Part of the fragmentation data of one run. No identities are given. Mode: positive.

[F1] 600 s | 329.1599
327.212 44
283.151 100
269.184 74
260.952 32
245.898 34
243.138 62
217.889 52
200.862 58
190.901 44
158.956 48
147.921 56
90.981 68
80.948 32

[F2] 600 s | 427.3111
425.459 70
425.294 53
424.474 70
409.277 64
383.242 40
334.818 55
258.893 57
214.263 77
203.151 70
200.200 53
172.170 51
97.098 51
90.974 100
82.945 96

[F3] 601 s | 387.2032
387.199 100
385.294 16
385.251 11
357.801 4
351.283 3
342.191 4
341.201 8
337.014 3
283.165 6
269.305 4
183.087 7
159.978 9
134.101 4
90.975 5

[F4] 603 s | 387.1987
387.199 100
385.254 34
385.222 9
372.205 4
341.192 18
331.195 5
287.152 7
283.156 7
242.134 5
175.095 6
173.136 4
141.883 4
119.087 5
82.948 7

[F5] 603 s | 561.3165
561.324 90
559.518 24
559.379 100
559.264 8
558.374 5
531.323 6
515.321 7
458.347 8
397.146 8
331.163 5
310.307 14
300.705 6
153.057 6
91.979 6

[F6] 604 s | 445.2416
445.242 100
443.332 30
425.125 3
399.231 12
381.242 3
358.194 5
323.088 4
320.950 4
318.998 4
306.991 3
276.089 5
178.111 4
163.149 3
97.064 4

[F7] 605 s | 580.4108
578.281 32
563.439 43
541.986 55
520.996 31
511.142 35
368.913 34
310.307 35
283.272 38
258.163 32
247.829 39
158.960 35
117.086 50
109.104 32
87.041 100

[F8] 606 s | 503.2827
503.283 100
501.342 15
459.341 6
458.279 5
457.279 13
447.274 8
437.200 6
435.219 4
431.233 5
399.237 4
313.279 4
220.959 7
168.032 5
117.089 4

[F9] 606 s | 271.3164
271.318 100
269.165 7
254.244 11
228.062 6
225.109 7
225.075 6
197.202 5
159.039 5
153.168 4
139.078 5
100.115 6
99.119 9
85.100 13

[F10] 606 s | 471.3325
469.302 45
469.210 100
468.425 28
408.997 39
347.037 27
305.020 27
302.960 28
269.958 29
246.103 32
192.979 34
190.883 24
189.875 24
135.120 40
90.974 37

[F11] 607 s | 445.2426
445.241 100
443.404 4
443.338 20
443.300 28
400.230 6
399.239 5
385.014 4
383.259 5
353.239 4
341.192 12
325.163 6
282.190 4
278.126 5
83.084 4

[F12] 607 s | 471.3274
471.327 100
469.430 3
461.759 5
456.267 3
452.042 3
432.966 4
401.257 3
302.962 4
282.986 5
243.042 4
179.106 3
169.083 3
135.117 4
90.969 4

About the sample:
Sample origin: Homo sapiens
MS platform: maXis impact HD
Run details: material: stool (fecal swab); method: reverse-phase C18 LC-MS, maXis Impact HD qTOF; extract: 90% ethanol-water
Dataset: American Gut Phase 1 - Metabolomics
